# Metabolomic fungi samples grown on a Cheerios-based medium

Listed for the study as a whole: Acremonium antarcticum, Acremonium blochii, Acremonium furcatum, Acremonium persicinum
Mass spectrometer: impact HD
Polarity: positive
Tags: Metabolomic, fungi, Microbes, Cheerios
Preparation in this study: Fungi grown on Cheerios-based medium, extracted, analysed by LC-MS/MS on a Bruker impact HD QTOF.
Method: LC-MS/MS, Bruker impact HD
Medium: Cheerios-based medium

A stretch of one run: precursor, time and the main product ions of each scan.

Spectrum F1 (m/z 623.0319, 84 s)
ms2 = {393.969: 22, 413.977: 11, 415.971: 10, 455.986: 11, 475.993: 22, 477.986: 30, 540.005: 79, 541.008: 11, 558.016: 25, 623.032: 100}

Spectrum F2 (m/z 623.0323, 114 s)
ms2 = {393.970: 13, 413.975: 12, 415.973: 9, 455.987: 17, 475.991: 16, 477.990: 35, 540.005: 89, 541.009: 10, 558.017: 24, 623.033: 100}

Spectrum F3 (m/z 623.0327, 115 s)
ms2 = {393.971: 14, 413.978: 10, 415.972: 10, 455.989: 13, 475.991: 13, 477.989: 30, 540.006: 78, 541.008: 9, 558.016: 25, 623.033: 100}

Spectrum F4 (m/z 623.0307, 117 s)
ms2 = {393.971: 17, 413.978: 12, 415.972: 12, 455.989: 15, 475.994: 14, 477.988: 31, 540.005: 83, 541.009: 10, 558.015: 23, 623.032: 100}

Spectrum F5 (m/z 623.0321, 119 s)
ms2 = {393.969: 18, 413.978: 9, 415.973: 13, 455.987: 18, 475.994: 20, 477.990: 33, 540.006: 92, 541.007: 13, 558.017: 26, 623.031: 100}

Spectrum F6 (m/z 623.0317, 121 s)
ms2 = {393.970: 21, 413.979: 10, 415.972: 10, 455.987: 14, 475.992: 21, 477.988: 36, 540.006: 88, 541.008: 11, 558.014: 31, 623.032: 100}

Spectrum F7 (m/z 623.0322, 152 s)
ms2 = {393.970: 13, 413.977: 8, 415.972: 10, 455.986: 12, 475.992: 15, 477.989: 28, 540.006: 82, 541.013: 8, 558.017: 26, 623.032: 100}

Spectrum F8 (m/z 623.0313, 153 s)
ms2 = {393.969: 20, 413.977: 13, 415.973: 13, 455.987: 14, 475.991: 19, 477.990: 32, 540.006: 91, 541.008: 11, 558.017: 30, 623.033: 100}

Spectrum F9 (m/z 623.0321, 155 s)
ms2 = {331.952: 10, 393.969: 14, 415.971: 14, 455.989: 15, 475.995: 16, 477.989: 33, 540.006: 75, 541.008: 10, 558.016: 26, 623.032: 100}

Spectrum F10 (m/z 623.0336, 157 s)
ms2 = {331.954: 8, 393.970: 16, 413.977: 13, 455.990: 12, 475.993: 20, 477.988: 30, 540.005: 79, 541.008: 12, 558.015: 27, 623.033: 100}

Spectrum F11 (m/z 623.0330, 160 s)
ms2 = {393.969: 14, 413.978: 10, 415.971: 14, 455.988: 13, 475.994: 13, 477.989: 26, 540.005: 77, 541.009: 10, 558.015: 27, 623.032: 100}

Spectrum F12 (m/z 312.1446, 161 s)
ms2 = {123.080: 9, 133.062: 15, 149.059: 8, 160.076: 12, 171.045: 7, 175.060: 7, 185.082: 11, 188.071: 37, 202.085: 22, 203.093: 100}

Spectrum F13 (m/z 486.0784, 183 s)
ms2 = {184.171: 32, 299.025: 28, 300.015: 26, 317.039: 74, 318.023: 23, 334.044: 100, 335.051: 77, 389.040: 36, 407.053: 30, 451.039: 26}

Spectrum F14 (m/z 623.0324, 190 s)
ms2 = {393.971: 13, 413.976: 9, 415.970: 9, 455.985: 15, 475.994: 14, 477.989: 26, 540.005: 78, 541.007: 8, 558.015: 22, 623.031: 100}

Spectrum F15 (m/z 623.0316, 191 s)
ms2 = {393.970: 18, 413.978: 11, 415.973: 10, 455.988: 15, 475.994: 18, 477.989: 32, 540.005: 84, 541.005: 8, 558.016: 23, 623.032: 100}

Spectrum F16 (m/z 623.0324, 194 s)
ms2 = {301.046: 41, 323.028: 80, 324.031: 13, 393.970: 14, 455.986: 15, 475.996: 18, 477.988: 37, 540.006: 81, 558.015: 27, 623.032: 100}

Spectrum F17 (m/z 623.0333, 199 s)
ms2 = {323.028: 14, 393.971: 13, 413.975: 11, 415.974: 9, 455.984: 14, 475.994: 16, 477.988: 31, 540.005: 80, 558.017: 21, 623.032: 100}

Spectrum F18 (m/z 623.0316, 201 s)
ms2 = {331.955: 9, 393.970: 21, 413.977: 10, 415.972: 11, 455.989: 18, 475.992: 21, 477.986: 34, 540.006: 85, 558.015: 34, 623.032: 100}

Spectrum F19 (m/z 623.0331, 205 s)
ms2 = {324.046: 12, 393.973: 14, 413.977: 14, 415.971: 9, 455.987: 13, 475.997: 18, 477.991: 26, 540.006: 71, 558.016: 32, 623.032: 100}

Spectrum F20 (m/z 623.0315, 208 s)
ms2 = {321.203: 9, 367.239: 32, 393.972: 12, 415.971: 11, 455.990: 16, 475.992: 14, 477.991: 28, 540.006: 91, 558.017: 23, 623.032: 100}

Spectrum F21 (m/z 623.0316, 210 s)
ms2 = {331.951: 9, 393.972: 11, 415.975: 11, 455.988: 15, 475.995: 19, 477.989: 26, 540.006: 73, 541.010: 11, 558.018: 25, 623.032: 100}

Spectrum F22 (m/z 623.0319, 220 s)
ms2 = {331.956: 9, 393.970: 17, 413.974: 10, 415.971: 11, 455.986: 15, 475.992: 17, 477.988: 34, 540.006: 80, 558.017: 24, 623.033: 100}

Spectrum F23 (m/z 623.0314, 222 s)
ms2 = {393.969: 14, 413.974: 10, 415.972: 16, 455.991: 13, 475.995: 18, 477.989: 29, 540.006: 83, 541.010: 8, 558.014: 26, 623.032: 100}

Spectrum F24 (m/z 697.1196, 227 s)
ms2 = {185.055: 75, 232.099: 39, 233.107: 58, 254.091: 7, 272.103: 14, 282.088: 15, 300.098: 100, 301.101: 19, 396.014: 33, 399.146: 29}

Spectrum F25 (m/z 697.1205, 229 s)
ms2 = {185.055: 83, 232.100: 34, 233.107: 59, 272.103: 17, 282.088: 11, 300.098: 100, 301.101: 17, 305.172: 15, 396.014: 36, 399.144: 26}

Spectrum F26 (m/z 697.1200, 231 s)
ms2 = {185.055: 73, 232.100: 36, 233.107: 51, 234.110: 10, 272.103: 17, 282.088: 18, 300.098: 100, 301.101: 14, 396.013: 36, 399.147: 25}

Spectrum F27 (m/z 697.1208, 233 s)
ms2 = {185.056: 47, 233.107: 19, 269.079: 33, 270.088: 44, 272.103: 32, 282.087: 53, 284.102: 27, 300.098: 100, 351.216: 30, 386.139: 22}

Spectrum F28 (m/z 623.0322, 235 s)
ms2 = {393.970: 19, 413.978: 11, 415.971: 9, 455.988: 14, 475.995: 15, 477.990: 30, 540.007: 80, 541.011: 13, 558.020: 22, 623.033: 100}

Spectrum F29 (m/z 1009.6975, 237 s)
ms2 = {157.083: 7, 197.079: 7, 255.119: 6, 301.044: 11, 380.203: 8, 469.333: 13, 485.213: 6, 487.342: 100, 488.348: 25, 489.348: 7}

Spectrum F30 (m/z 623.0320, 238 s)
ms2 = {393.970: 15, 413.975: 8, 415.972: 10, 455.987: 12, 475.993: 14, 477.989: 26, 540.005: 88, 541.009: 8, 558.017: 23, 623.031: 100}

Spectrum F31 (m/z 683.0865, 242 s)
ms2 = {185.055: 45, 232.098: 72, 233.105: 36, 283.094: 34, 284.103: 61, 285.109: 31, 300.099: 100, 301.106: 30, 341.155: 28, 396.017: 32}

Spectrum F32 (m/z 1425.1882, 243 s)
ms2 = {282.087: 81, 283.093: 31, 284.102: 81, 286.119: 46, 300.098: 74, 400.154: 34, 401.160: 38, 649.153: 49, 713.098: 100, 714.101: 36}

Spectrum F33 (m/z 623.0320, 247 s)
ms2 = {351.960: 9, 393.970: 12, 415.978: 12, 455.989: 13, 475.992: 15, 477.989: 26, 540.007: 79, 541.008: 10, 558.016: 28, 623.033: 100}

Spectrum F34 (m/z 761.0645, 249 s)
ms2 = {185.055: 100, 232.099: 17, 233.107: 28, 282.087: 30, 284.103: 16, 300.098: 68, 301.101: 11, 396.014: 26, 399.146: 23, 679.111: 15}

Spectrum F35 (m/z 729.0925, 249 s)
ms2 = {185.056: 100, 232.100: 23, 233.107: 21, 282.088: 36, 284.103: 25, 300.098: 62, 301.101: 11, 399.146: 33, 417.156: 17, 647.139: 13}

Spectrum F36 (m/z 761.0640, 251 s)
ms2 = {185.055: 100, 232.100: 18, 233.106: 26, 282.088: 29, 284.103: 17, 300.098: 75, 301.101: 12, 396.014: 28, 399.146: 23, 679.107: 15}

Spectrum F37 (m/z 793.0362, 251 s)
ms2 = {185.056: 100, 232.100: 20, 233.107: 38, 282.087: 35, 284.103: 21, 300.098: 97, 301.102: 16, 396.015: 42, 399.145: 30, 679.111: 18}

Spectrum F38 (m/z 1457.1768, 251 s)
ms2 = {185.055: 100, 282.087: 51, 284.103: 26, 300.098: 63, 364.037: 29, 399.143: 26, 481.099: 54, 647.138: 80, 665.148: 55, 729.089: 32}

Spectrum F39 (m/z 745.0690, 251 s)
ms2 = {169.061: 31, 272.104: 19, 282.088: 58, 283.093: 21, 284.103: 80, 285.108: 22, 286.119: 29, 300.098: 100, 382.143: 23, 396.015: 24}

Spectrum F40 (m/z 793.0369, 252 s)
ms2 = {185.055: 100, 232.099: 20, 233.107: 36, 282.087: 36, 284.103: 22, 300.098: 92, 301.100: 14, 396.014: 38, 399.145: 27, 679.109: 14}

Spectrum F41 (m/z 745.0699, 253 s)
ms2 = {169.060: 30, 272.103: 19, 282.088: 58, 283.093: 20, 284.103: 80, 285.108: 24, 286.119: 27, 300.098: 100, 382.143: 20, 396.015: 22}

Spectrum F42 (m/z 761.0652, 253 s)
ms2 = {185.056: 100, 232.099: 20, 233.106: 40, 270.085: 23, 282.088: 33, 284.103: 22, 300.098: 79, 301.045: 26, 396.013: 25, 399.147: 29}

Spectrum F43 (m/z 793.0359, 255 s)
ms2 = {185.056: 96, 232.099: 37, 233.107: 27, 282.086: 29, 284.103: 26, 300.097: 100, 301.101: 16, 396.014: 32, 399.146: 27, 679.111: 15}

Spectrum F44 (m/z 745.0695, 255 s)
ms2 = {169.060: 30, 242.284: 40, 282.088: 46, 283.095: 31, 284.104: 80, 285.106: 26, 300.098: 100, 301.045: 27, 382.145: 31, 399.105: 31}

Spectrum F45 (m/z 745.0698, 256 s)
ms2 = {185.056: 38, 282.087: 32, 283.094: 44, 284.103: 100, 285.106: 22, 300.098: 64, 380.020: 38, 382.145: 21, 400.153: 39, 401.160: 33}

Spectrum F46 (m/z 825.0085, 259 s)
ms2 = {185.056: 100, 186.058: 9, 233.107: 18, 282.087: 25, 284.103: 18, 300.098: 36, 396.014: 14, 399.145: 28, 679.110: 33, 680.114: 13}

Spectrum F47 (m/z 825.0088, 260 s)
ms2 = {185.055: 100, 233.107: 15, 282.087: 28, 284.102: 16, 300.098: 41, 301.099: 9, 396.015: 15, 399.146: 29, 679.110: 25, 680.112: 12}

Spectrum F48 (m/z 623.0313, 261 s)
ms2 = {393.971: 14, 413.977: 9, 415.973: 7, 455.987: 15, 475.992: 18, 477.990: 28, 540.006: 83, 541.008: 11, 558.016: 22, 623.032: 100}

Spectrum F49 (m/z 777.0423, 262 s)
ms2 = {169.060: 20, 267.100: 19, 282.088: 40, 283.094: 19, 284.103: 100, 285.108: 24, 286.118: 25, 300.098: 80, 382.143: 30, 383.149: 27}

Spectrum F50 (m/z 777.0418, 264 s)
ms2 = {169.060: 26, 185.057: 20, 282.088: 37, 284.103: 100, 285.109: 22, 286.117: 19, 300.098: 71, 382.144: 27, 383.148: 24, 396.014: 18}

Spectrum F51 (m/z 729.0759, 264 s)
ms2 = {153.066: 52, 185.056: 14, 268.108: 100, 269.114: 35, 270.123: 18, 282.087: 21, 300.098: 33, 384.159: 10, 396.016: 10, 398.241: 26}

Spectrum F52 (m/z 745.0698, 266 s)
ms2 = {169.061: 100, 185.056: 26, 232.100: 28, 233.106: 25, 268.107: 14, 300.099: 31, 383.150: 14, 396.014: 13, 398.241: 38, 663.114: 29}

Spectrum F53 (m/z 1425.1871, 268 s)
ms2 = {169.060: 96, 185.055: 23, 232.099: 22, 465.105: 23, 481.100: 21, 631.143: 100, 632.147: 34, 649.154: 51, 713.098: 55, 714.101: 20}

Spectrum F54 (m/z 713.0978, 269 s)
ms2 = {169.060: 100, 185.055: 48, 232.100: 42, 233.106: 20, 268.108: 17, 284.104: 41, 300.098: 23, 383.151: 25, 399.145: 20, 631.144: 18}

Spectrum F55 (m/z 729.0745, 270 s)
ms2 = {169.061: 28, 266.093: 13, 267.100: 43, 268.107: 15, 283.095: 69, 284.102: 100, 285.109: 40, 286.118: 28, 380.018: 57, 381.022: 11}

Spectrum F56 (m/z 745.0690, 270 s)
ms2 = {169.060: 50, 185.055: 60, 232.099: 37, 233.106: 33, 284.103: 100, 285.106: 21, 380.020: 28, 383.153: 16, 399.146: 17, 663.113: 18}

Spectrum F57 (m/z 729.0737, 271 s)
ms2 = {169.060: 38, 266.092: 19, 267.099: 25, 268.109: 23, 283.096: 56, 284.103: 100, 285.106: 26, 286.118: 16, 380.020: 40, 400.153: 26}

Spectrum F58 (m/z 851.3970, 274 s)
ms2 = {97.067: 6, 119.086: 10, 123.044: 5, 137.057: 6, 195.100: 6, 237.109: 6, 253.140: 5, 301.048: 14, 437.193: 100, 438.197: 28}

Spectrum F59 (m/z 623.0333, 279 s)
ms2 = {331.953: 7, 393.971: 12, 415.972: 9, 455.986: 14, 475.994: 12, 477.988: 30, 540.006: 70, 541.008: 8, 558.018: 25, 623.032: 100}

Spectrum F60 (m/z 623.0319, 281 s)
ms2 = {393.972: 15, 413.977: 12, 415.972: 10, 455.989: 10, 475.993: 16, 477.989: 30, 540.006: 88, 541.008: 9, 558.016: 29, 623.033: 100}

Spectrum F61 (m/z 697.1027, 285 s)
ms2 = {169.060: 100, 170.063: 8, 232.100: 27, 233.106: 14, 266.092: 9, 268.107: 12, 284.103: 26, 383.151: 25, 551.204: 10, 615.149: 14}

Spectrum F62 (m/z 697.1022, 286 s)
ms2 = {169.060: 100, 170.063: 8, 232.099: 35, 233.105: 17, 266.093: 8, 268.108: 12, 284.103: 27, 383.150: 27, 551.203: 11, 615.149: 13}

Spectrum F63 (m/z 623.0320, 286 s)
ms2 = {393.969: 15, 413.977: 8, 415.972: 12, 455.987: 14, 475.995: 17, 477.988: 32, 540.006: 76, 541.008: 10, 558.016: 26, 623.034: 100}

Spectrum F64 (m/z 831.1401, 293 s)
ms2 = {185.056: 100, 186.059: 8, 282.088: 5, 300.098: 21, 334.147: 52, 335.153: 31, 336.155: 7, 501.192: 10, 519.202: 7, 583.148: 13}

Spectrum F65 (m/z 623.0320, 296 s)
ms2 = {393.970: 18, 413.979: 10, 415.973: 10, 455.986: 13, 475.995: 19, 477.990: 33, 540.006: 100, 541.012: 13, 558.016: 27, 623.033: 94}

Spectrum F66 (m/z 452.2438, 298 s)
ms2 = {123.080: 8, 135.116: 9, 148.038: 19, 191.179: 7, 202.050: 85, 203.052: 11, 282.279: 19, 313.274: 39, 314.281: 6, 452.242: 100}

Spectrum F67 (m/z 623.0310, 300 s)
ms2 = {393.972: 20, 413.976: 10, 415.972: 13, 455.987: 17, 475.993: 16, 477.989: 30, 540.007: 87, 558.015: 27, 621.375: 12, 623.032: 100}

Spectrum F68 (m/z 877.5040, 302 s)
ms2 = {130.086: 18, 199.107: 22, 318.182: 15, 346.176: 76, 360.192: 18, 445.245: 100, 446.250: 26, 539.319: 26, 638.389: 65, 639.390: 30}

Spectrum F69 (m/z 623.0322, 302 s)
ms2 = {331.952: 9, 393.970: 18, 413.977: 10, 455.988: 16, 475.994: 18, 477.988: 31, 540.006: 86, 541.007: 10, 558.018: 27, 623.032: 100}

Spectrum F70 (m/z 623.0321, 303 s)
ms2 = {245.189: 15, 393.969: 16, 455.990: 13, 475.992: 20, 477.989: 32, 540.006: 73, 541.010: 10, 558.017: 28, 621.373: 10, 623.032: 100}

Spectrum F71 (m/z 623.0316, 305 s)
ms2 = {331.953: 8, 393.971: 14, 413.976: 12, 415.974: 8, 455.989: 11, 475.991: 13, 477.988: 28, 540.005: 69, 558.016: 25, 623.032: 100}

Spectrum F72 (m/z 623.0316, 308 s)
ms2 = {331.954: 12, 393.971: 20, 413.974: 13, 455.988: 20, 475.993: 21, 477.989: 34, 540.006: 94, 541.011: 10, 558.016: 23, 623.033: 100}

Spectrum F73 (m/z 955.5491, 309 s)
ms2 = {300.191: 80, 346.175: 82, 360.192: 36, 445.245: 100, 446.247: 24, 482.297: 25, 528.283: 24, 542.300: 24, 624.372: 27, 841.474: 27}

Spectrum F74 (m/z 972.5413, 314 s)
ms2 = {199.108: 20, 334.176: 78, 346.177: 100, 347.179: 16, 445.244: 76, 446.247: 18, 516.283: 16, 528.282: 39, 638.389: 33, 841.483: 18}

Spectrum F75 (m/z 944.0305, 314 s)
ms2 = {199.108: 13, 263.139: 100, 264.142: 14, 346.176: 43, 360.192: 15, 397.246: 13, 445.244: 61, 446.247: 19, 542.295: 14, 638.386: 38}

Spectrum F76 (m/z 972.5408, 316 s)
ms2 = {334.176: 100, 335.179: 19, 346.176: 54, 360.192: 54, 445.245: 89, 446.247: 23, 516.282: 26, 542.297: 42, 624.372: 34, 841.482: 22}

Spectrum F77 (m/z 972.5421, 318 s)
ms2 = {334.177: 100, 335.179: 22, 346.176: 66, 360.192: 43, 397.245: 31, 445.247: 85, 542.300: 31, 624.373: 31, 625.370: 17, 841.478: 23}

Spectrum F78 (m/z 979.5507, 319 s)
ms2 = {334.177: 100, 335.179: 20, 346.176: 49, 360.192: 43, 445.245: 85, 446.248: 21, 516.283: 28, 542.299: 39, 638.388: 37, 841.483: 20}

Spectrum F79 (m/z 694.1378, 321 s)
ms2 = {391.048: 14, 392.050: 5, 423.040: 8, 464.080: 4, 469.084: 7, 496.070: 6, 596.165: 5, 650.149: 5, 692.140: 4, 694.138: 100}

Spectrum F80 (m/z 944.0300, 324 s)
ms2 = {199.108: 13, 277.155: 100, 278.157: 19, 346.177: 42, 360.193: 25, 397.244: 13, 445.245: 59, 446.248: 16, 542.297: 17, 624.371: 30}

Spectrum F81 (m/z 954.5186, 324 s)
ms2 = {277.155: 75, 346.175: 55, 347.178: 18, 360.194: 16, 445.243: 100, 446.248: 21, 624.378: 16, 840.429: 87, 841.437: 49, 842.435: 20}

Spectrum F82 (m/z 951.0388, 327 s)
ms2 = {199.108: 15, 277.155: 100, 278.158: 17, 346.177: 44, 360.193: 20, 397.244: 12, 445.245: 69, 446.248: 20, 539.321: 13, 638.387: 36}

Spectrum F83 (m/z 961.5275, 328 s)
ms2 = {199.107: 17, 277.155: 25, 334.176: 46, 346.177: 55, 360.193: 36, 445.246: 100, 446.249: 19, 542.296: 38, 608.377: 27, 840.425: 18}

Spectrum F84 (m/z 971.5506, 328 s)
ms2 = {324.290: 16, 334.178: 48, 335.180: 14, 344.199: 23, 346.178: 47, 347.176: 17, 445.247: 100, 446.251: 18, 526.306: 14, 897.450: 16}

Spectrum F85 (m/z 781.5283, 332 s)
ms2 = {123.042: 11, 123.080: 10, 179.105: 9, 184.074: 12, 197.075: 10, 209.076: 8, 237.111: 10, 251.125: 8, 307.149: 8, 781.530: 100}

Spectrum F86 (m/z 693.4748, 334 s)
ms2 = {123.042: 24, 137.056: 20, 137.094: 20, 181.084: 26, 193.086: 15, 251.125: 15, 291.158: 20, 335.175: 15, 355.284: 44, 693.474: 100}

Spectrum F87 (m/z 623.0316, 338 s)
ms2 = {331.953: 9, 393.972: 16, 413.977: 14, 415.971: 9, 455.990: 14, 475.995: 16, 477.989: 27, 540.007: 87, 558.018: 27, 623.033: 100}

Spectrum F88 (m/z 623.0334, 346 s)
ms2 = {393.972: 19, 415.973: 13, 455.986: 18, 475.994: 18, 477.988: 33, 540.006: 84, 558.018: 28, 620.440: 19, 621.377: 11, 623.032: 100}

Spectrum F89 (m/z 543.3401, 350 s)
ms2 = {123.042: 9, 151.073: 6, 209.079: 8, 237.110: 8, 295.151: 8, 407.241: 89, 408.243: 17, 487.280: 7, 541.314: 9, 543.341: 100}

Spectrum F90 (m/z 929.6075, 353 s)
ms2 = {474.283: 40, 475.285: 13, 476.299: 100, 477.302: 30, 478.302: 6}

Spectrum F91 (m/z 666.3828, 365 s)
ms2 = {123.040: 18, 137.056: 19, 251.125: 16, 255.117: 18, 295.151: 41, 309.167: 17, 407.241: 100, 408.246: 31, 421.256: 56, 663.377: 22}

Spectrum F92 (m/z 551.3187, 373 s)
ms2 = {97.065: 22, 123.041: 32, 165.091: 38, 179.070: 25, 181.083: 21, 279.122: 23, 295.119: 21, 549.337: 25, 549.370: 22, 551.319: 100}

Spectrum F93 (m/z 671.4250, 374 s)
ms2 = {123.041: 4, 137.057: 3, 209.077: 3, 360.215: 34, 361.217: 9, 407.240: 38, 408.244: 8, 450.269: 2, 615.362: 4, 671.425: 100}

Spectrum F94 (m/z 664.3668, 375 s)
ms2 = {123.041: 36, 209.078: 38, 317.185: 50, 343.169: 37, 345.182: 100, 375.191: 49, 389.173: 59, 401.243: 39, 445.237: 34, 449.265: 37}

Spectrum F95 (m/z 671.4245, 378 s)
ms2 = {123.079: 7, 360.214: 77, 361.217: 19, 376.197: 11, 407.240: 73, 408.243: 13, 443.204: 12, 449.264: 11, 450.266: 17, 671.423: 100}

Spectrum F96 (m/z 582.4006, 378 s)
ms2 = {179.034: 28, 204.138: 24, 230.118: 100, 232.133: 86, 248.127: 22, 276.123: 88, 294.133: 29, 302.102: 50, 304.118: 34, 322.129: 54}

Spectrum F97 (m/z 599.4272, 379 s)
ms2 = {123.041: 27, 209.079: 20, 230.118: 63, 232.132: 16, 237.110: 16, 276.124: 48, 302.101: 37, 353.176: 21, 546.305: 100, 547.309: 16}

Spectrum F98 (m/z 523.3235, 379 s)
ms2 = {109.100: 4, 209.079: 4, 465.247: 17, 521.309: 100, 523.319: 12}

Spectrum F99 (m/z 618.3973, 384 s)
ms2 = {105.034: 3, 295.095: 4, 369.172: 3, 477.986: 3, 540.006: 9, 558.020: 4, 560.312: 2, 562.335: 7, 616.382: 20, 618.399: 100}

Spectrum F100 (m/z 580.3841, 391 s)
ms2 = {302.176: 28, 330.169: 17, 348.180: 14, 362.234: 18, 376.249: 10, 404.244: 32, 405.248: 9, 478.316: 22, 524.324: 11, 580.385: 100}

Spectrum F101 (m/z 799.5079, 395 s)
ms2 = {123.041: 3, 279.156: 11, 360.214: 3, 407.240: 34, 408.244: 8, 488.299: 24, 489.301: 7, 663.408: 14, 664.409: 6, 799.507: 100}

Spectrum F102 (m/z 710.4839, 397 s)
ms2 = {284.128: 71, 286.144: 44, 302.139: 65, 312.123: 29, 330.134: 98, 348.145: 70, 358.129: 30, 376.139: 100, 386.196: 45, 394.152: 31}

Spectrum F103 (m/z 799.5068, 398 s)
ms2 = {184.071: 12, 407.237: 22, 429.201: 12, 488.298: 18, 503.276: 15, 504.281: 17, 577.347: 15, 578.351: 28, 652.430: 11, 799.506: 100}

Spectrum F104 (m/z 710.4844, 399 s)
ms2 = {284.128: 100, 286.143: 43, 302.138: 74, 312.123: 32, 330.134: 97, 348.144: 57, 358.201: 46, 374.123: 45, 376.139: 82, 386.196: 68}

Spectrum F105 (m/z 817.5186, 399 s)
ms2 = {123.042: 7, 137.057: 3, 195.097: 3, 209.078: 3, 237.109: 3, 269.135: 3, 761.461: 3, 814.531: 3, 815.519: 3, 817.518: 100}

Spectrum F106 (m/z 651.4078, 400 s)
ms2 = {279.157: 3, 593.329: 3, 595.345: 7, 596.352: 2, 649.392: 35, 651.407: 100}

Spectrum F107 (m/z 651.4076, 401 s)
ms2 = {123.041: 5, 123.080: 2, 279.156: 2, 295.148: 2, 593.327: 6, 595.345: 6, 648.438: 2, 649.394: 54, 651.408: 100}

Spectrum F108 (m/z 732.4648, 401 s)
ms2 = {123.041: 3, 137.058: 2, 255.121: 2, 279.155: 3, 385.186: 2, 674.386: 4, 676.405: 4, 677.408: 2, 730.449: 38, 732.465: 100}

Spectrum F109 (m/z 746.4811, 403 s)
ms2 = {688.403: 4, 690.420: 4, 744.467: 81, 746.481: 100}

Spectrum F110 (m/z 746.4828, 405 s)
ms2 = {353.157: 3, 357.152: 3, 688.403: 3, 690.418: 5, 744.467: 57, 746.482: 100}

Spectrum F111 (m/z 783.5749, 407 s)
ms2 = {301.142: 5, 391.282: 4, 393.298: 100, 394.301: 27, 413.266: 62, 414.271: 16}

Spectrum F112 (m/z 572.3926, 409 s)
ms2 = {123.041: 20, 137.056: 14, 181.082: 13, 195.100: 21, 248.127: 17, 255.118: 13, 400.244: 14, 460.266: 16, 512.368: 18, 572.393: 100}

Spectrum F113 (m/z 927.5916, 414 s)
ms2 = {151.072: 4, 219.123: 5, 266.146: 3, 279.158: 5, 407.240: 18, 408.244: 5, 616.384: 17, 617.384: 6, 663.409: 5, 927.592: 100}

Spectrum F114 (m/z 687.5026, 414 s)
ms2 = {123.042: 25, 137.056: 23, 193.085: 12, 197.077: 18, 209.078: 17, 237.110: 13, 255.120: 13, 329.158: 16, 387.200: 12, 687.502: 100}

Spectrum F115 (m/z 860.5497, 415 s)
ms2 = {804.486: 3, 805.493: 1, 858.535: 6, 860.550: 100}

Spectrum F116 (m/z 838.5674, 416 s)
ms2 = {356.149: 32, 374.159: 22, 384.144: 54, 402.155: 100, 403.158: 24, 420.165: 38, 448.161: 52, 458.217: 39, 504.224: 26, 514.280: 33}

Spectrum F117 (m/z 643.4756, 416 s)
ms2 = {123.041: 6, 137.056: 3, 183.062: 4, 193.081: 3, 197.077: 3, 209.078: 7, 237.109: 3, 329.158: 5, 341.155: 6, 643.476: 100}

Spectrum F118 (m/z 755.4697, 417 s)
ms2 = {123.041: 3, 184.072: 2, 197.079: 2, 295.154: 2, 301.069: 3, 319.079: 3, 431.205: 2, 699.408: 3, 753.459: 2, 755.472: 100}
